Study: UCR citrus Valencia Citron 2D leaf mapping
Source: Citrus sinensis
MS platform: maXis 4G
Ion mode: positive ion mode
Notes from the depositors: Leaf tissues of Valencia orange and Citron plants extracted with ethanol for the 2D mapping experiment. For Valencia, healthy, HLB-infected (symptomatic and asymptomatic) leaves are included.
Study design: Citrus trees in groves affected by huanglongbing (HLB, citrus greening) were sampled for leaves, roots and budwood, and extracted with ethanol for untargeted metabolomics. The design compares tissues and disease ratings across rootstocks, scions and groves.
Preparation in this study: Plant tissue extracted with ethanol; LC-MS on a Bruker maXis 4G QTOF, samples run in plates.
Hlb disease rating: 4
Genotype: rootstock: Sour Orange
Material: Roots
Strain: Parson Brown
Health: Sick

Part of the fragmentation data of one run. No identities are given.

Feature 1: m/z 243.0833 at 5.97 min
{116.002, 380}; {147.043, 438}; {159.043, 380}; {175.038, 999}; {211.064, 272}; {227.068, 528}; {227.197, 322}; {231.154, 248}; {232.076, 438}; {240.096, 297}

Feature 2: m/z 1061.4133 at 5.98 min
{284.108, 106}; {369.129, 999}; {370.133, 132}; {626.417, 92}; {715.268, 418}; {716.276, 211}; {719.288, 106}; {752.694, 103}; {965.965, 92}; {1059.363, 111}

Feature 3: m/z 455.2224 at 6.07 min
{155.085, 180}; {171.083, 63}; {172.088, 103}; {187.111, 999}; {188.113, 93}; {189.054, 145}; {241.084, 75}; {361.151, 83}; {399.156, 81}; {455.217, 127}

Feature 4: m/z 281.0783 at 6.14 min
{178.085, 5}; {281.078, 999}

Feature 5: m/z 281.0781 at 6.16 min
{280.262, 14}; {281.078, 999}

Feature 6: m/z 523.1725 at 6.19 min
{265.083, 999}; {266.088, 126}; {281.079, 168}; {299.092, 51}

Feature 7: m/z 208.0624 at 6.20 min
{149.061, 118}; {167.036, 186}; {176.040, 999}; {183.079, 124}; {185.046, 849}; {185.097, 150}; {187.080, 127}; {192.982, 115}; {194.048, 118}; {208.065, 362}

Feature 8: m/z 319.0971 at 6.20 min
{189.052, 180}; {243.062, 157}; {259.099, 637}; {278.069, 413}; {281.075, 923}; {287.077, 434}; {296.082, 999}; {296.264, 137}; {299.087, 150}; {305.085, 735}

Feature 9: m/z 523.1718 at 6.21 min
{265.083, 999}; {266.085, 171}; {281.079, 226}; {299.087, 74}; {521.159, 45}

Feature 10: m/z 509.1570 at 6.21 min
{251.064, 516}; {265.082, 880}; {266.087, 246}; {269.078, 198}; {270.079, 88}; {281.077, 999}; {282.081, 213}; {299.092, 476}; {410.119, 112}; {509.153, 433}

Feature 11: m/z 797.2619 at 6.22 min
{259.095, 81}; {281.078, 999}; {282.082, 173}; {299.091, 372}; {300.099, 37}; {410.844, 36}; {539.104, 51}; {539.170, 379}; {540.173, 90}; {541.181, 49}

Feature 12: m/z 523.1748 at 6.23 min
{265.083, 999}; {266.086, 129}; {279.063, 58}; {281.078, 177}; {299.087, 51}; {335.258, 97}; {521.159, 86}; {523.182, 49}

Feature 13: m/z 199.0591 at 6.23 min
{129.069, 180}; {157.061, 189}; {158.967, 189}; {165.070, 248}; {174.972, 999}; {176.037, 487}; {176.979, 168}; {185.044, 449}; {194.995, 164}; {197.057, 252}

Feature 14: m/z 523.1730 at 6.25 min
{265.085, 999}; {266.087, 206}; {279.062, 383}; {281.078, 267}; {297.098, 61}; {299.090, 97}; {335.259, 144}; {371.101, 62}; {521.158, 253}; {523.170, 392}

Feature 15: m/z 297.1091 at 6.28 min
{109.103, 160}; {141.069, 197}; {169.099, 524}; {186.066, 151}; {197.096, 999}; {273.035, 143}; {273.084, 303}; {282.089, 139}; {294.056, 147}; {297.106, 667}

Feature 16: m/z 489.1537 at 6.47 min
{175.039, 98}; {189.055, 81}; {203.069, 455}; {204.074, 119}; {245.080, 999}; {246.082, 134}; {265.080, 62}; {273.062, 236}; {486.156, 102}; {487.158, 80}

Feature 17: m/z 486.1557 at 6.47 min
{175.038, 79}; {187.042, 85}; {189.053, 221}; {203.070, 605}; {243.102, 181}; {245.080, 999}; {272.051, 80}; {273.061, 218}; {274.065, 100}; {486.158, 333}

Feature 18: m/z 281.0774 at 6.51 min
{83.091, 999}; {89.047, 868}; {214.040, 842}; {217.278, 762}; {236.962, 973}; {247.100, 868}; {261.200, 842}; {264.021, 894}; {268.914, 789}; {272.073, 762}

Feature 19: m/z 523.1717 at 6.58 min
{281.080, 150}; {282.082, 58}; {282.146, 97}; {395.480, 46}; {399.033, 48}; {498.494, 61}; {505.157, 52}; {508.015, 55}; {518.509, 48}; {523.172, 999}

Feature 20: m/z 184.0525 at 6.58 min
{142.984, 175}; {143.027, 152}; {150.026, 148}; {155.035, 134}; {159.966, 448}; {162.006, 152}; {169.052, 148}; {170.040, 999}; {173.043, 148}; {174.092, 166}

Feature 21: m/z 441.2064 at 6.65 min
{131.045, 176}; {145.063, 919}; {159.078, 186}; {189.054, 999}; {203.070, 616}; {256.105, 163}; {269.121, 208}; {297.150, 237}; {319.097, 258}; {353.162, 173}

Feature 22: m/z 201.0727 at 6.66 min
{153.018, 81}; {158.072, 70}; {168.933, 91}; {172.032, 79}; {176.978, 85}; {178.058, 999}; {187.061, 882}; {192.067, 117}; {194.991, 85}; {201.070, 465}

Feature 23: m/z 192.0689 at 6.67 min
{150.957, 42}; {157.048, 41}; {158.080, 45}; {169.050, 52}; {178.057, 999}; {187.009, 55}; {187.061, 441}; {189.058, 54}; {190.068, 281}; {192.067, 138}

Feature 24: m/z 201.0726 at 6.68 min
{145.067, 76}; {160.047, 112}; {169.053, 181}; {176.983, 88}; {178.058, 880}; {187.062, 999}; {189.056, 78}; {190.067, 141}; {192.066, 128}; {201.070, 419}

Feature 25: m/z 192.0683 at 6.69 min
{139.038, 42}; {140.028, 48}; {153.174, 38}; {169.051, 174}; {172.057, 55}; {178.058, 999}; {185.059, 76}; {187.062, 504}; {190.067, 193}; {192.069, 65}

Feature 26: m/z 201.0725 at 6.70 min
{123.146, 70}; {149.036, 93}; {156.048, 63}; {169.050, 180}; {178.057, 836}; {187.064, 467}; {190.067, 106}; {192.069, 212}; {199.059, 84}; {201.071, 999}

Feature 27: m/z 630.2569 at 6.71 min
{245.116, 141}; {282.098, 174}; {291.108, 372}; {395.153, 776}; {395.655, 291}; {396.153, 145}; {404.155, 225}; {508.200, 999}; {508.702, 447}; {509.207, 189}

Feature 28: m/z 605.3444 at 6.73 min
{161.131, 114}; {219.173, 42}; {259.169, 268}; {260.168, 54}; {289.075, 51}; {345.116, 47}; {361.154, 62}; {361.235, 999}; {362.241, 153}; {379.254, 53}

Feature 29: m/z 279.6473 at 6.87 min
{125.001, 432}; {131.002, 331}; {139.034, 250}; {171.041, 250}; {184.072, 959}; {199.066, 216}; {199.978, 283}; {215.050, 203}; {240.102, 999}; {254.956, 297}

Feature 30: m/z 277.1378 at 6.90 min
{117.070, 97}; {156.035, 249}; {167.002, 133}; {209.043, 93}; {229.995, 169}; {234.950, 121}; {248.011, 112}; {264.069, 176}; {273.084, 145}; {277.139, 999}
